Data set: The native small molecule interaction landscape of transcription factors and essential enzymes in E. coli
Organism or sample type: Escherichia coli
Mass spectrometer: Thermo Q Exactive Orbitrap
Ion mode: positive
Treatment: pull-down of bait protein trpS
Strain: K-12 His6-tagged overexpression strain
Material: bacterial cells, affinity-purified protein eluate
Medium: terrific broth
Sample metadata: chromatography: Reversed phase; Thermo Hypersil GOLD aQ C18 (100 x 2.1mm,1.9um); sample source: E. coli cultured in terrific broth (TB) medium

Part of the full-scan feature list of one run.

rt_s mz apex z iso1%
424 235.143 4.0e5 - -
424 547.412 1.4e5 - -
424 118.225 9.9e4 - -
425 293.243 9.5e4 - -
426 235.329 1.5e5 - -
426 265.131 1.5e5 - -
427 1067.353 1.7e5 - -
427 255.219 9.5e4 - -
429 343.295 9.8e5 1 24
429 235.139 2.8e5 - -
430 460.410 8.5e5 1 31
430 118.088 4.9e5 - -
430 444.415 4.1e5 - -
430 379.126 1.3e5 - -
431 192.174 1.1e5 - -
431 294.178 1.0e5 - -
432 118.156 6.4e5 - -
432 203.243 1.6e5 - -
432 121.130 8.3e4 - -
434 516.315 1.7e5 - -
434 445.124 9.3e4 - -
435 501.407 7.6e6 1 31
435 517.402 2.0e6 1 30
435 533.397 8.9e5 1 42
435 364.148 3.7e5 - -
436 469.403 2.3e8 1 27
436 485.397 5.5e7 1 28
436 501.392 1.9e7 1 27
436 488.394 7.1e5 - -
436 441.370 3.9e5 - -
436 789.528 2.8e5 - -
436 507.379 2.2e5 - -
436 475.614 1.7e5 - -
437 523.373 4.5e5 1 29
437 574.264 3.7e5 1 35
437 141.102 1.3e5 - -
437 152.070 7.8e4 - -
438 235.333 4.3e5 - -
438 666.433 1.2e5 - -
439 488.299 2.3e6 1 34
439 526.276 7.2e5 - -
439 409.161 5.5e5 - -
439 468.331 1.5e5 - -
441 525.428 1.3e6 1 27
441 541.424 3.1e5 - -
441 600.446 1.7e5 - -
443 118.156 7.3e5 - -
443 569.394 2.3e5 1 39
444 515.423 1.4e7 1 34
444 531.418 3.6e6 1 34
444 547.412 1.8e6 1 39
444 483.418 4.7e5 - -
444 518.421 2.1e5 - -
445 118.089 8.0e5 - -
445 235.143 4.7e5 - -
445 118.151 1.3e5 - -
445 241.230 7.8e4 - -
447 238.245 2.9e5 - -
447 365.132 1.5e5 - -
447 118.225 1.1e5 - -
450 477.379 1.7e6 1 30
450 493.374 5.9e5 - -
450 541.439 1.9e5 - -
450 118.092 1.2e5 - -
450 258.216 1.1e5 - -
453 529.439 6.4e7 1 34
453 545.433 1.7e7 1 30
453 561.428 9.8e6 1 33
453 488.313 1.3e6 - -
453 583.410 7.0e5 1 30
453 466.295 1.3e5 - -
453 121.130 1.1e5 - -
454 497.433 3.2e6 1 29
454 513.428 9.6e5 1 23
454 371.326 4.6e5 - -
454 450.300 2.2e5 - -
454 564.429 1.3e5 - -
454 877.775 1.3e5 - -
455 488.441 3.7e5 - -
455 405.277 1.2e5 - -
456 516.331 3.3e6 1 35
456 532.326 9.3e5 - -
457 689.533 7.1e5 - -
457 118.225 1.3e5 - -
459 733.558 6.9e5 - -
459 777.584 5.2e5 - -
459 279.263 3.5e5 - -
460 543.454 1.3e7 1 35
460 559.449 3.9e6 1 35
460 575.444 3.4e6 1 32
460 597.425 2.1e5 1 43
461 235.336 3.3e5 - -
461 546.455 1.8e5 - -
461 141.102 1.3e5 - -
461 581.428 1.2e5 - -
461 1377.016 1.0e5 - -
462 511.449 6.4e5 1 26
462 105.138 1.5e5 - -
465 541.460 4.1e6 1 38
465 557.454 1.4e6 - -
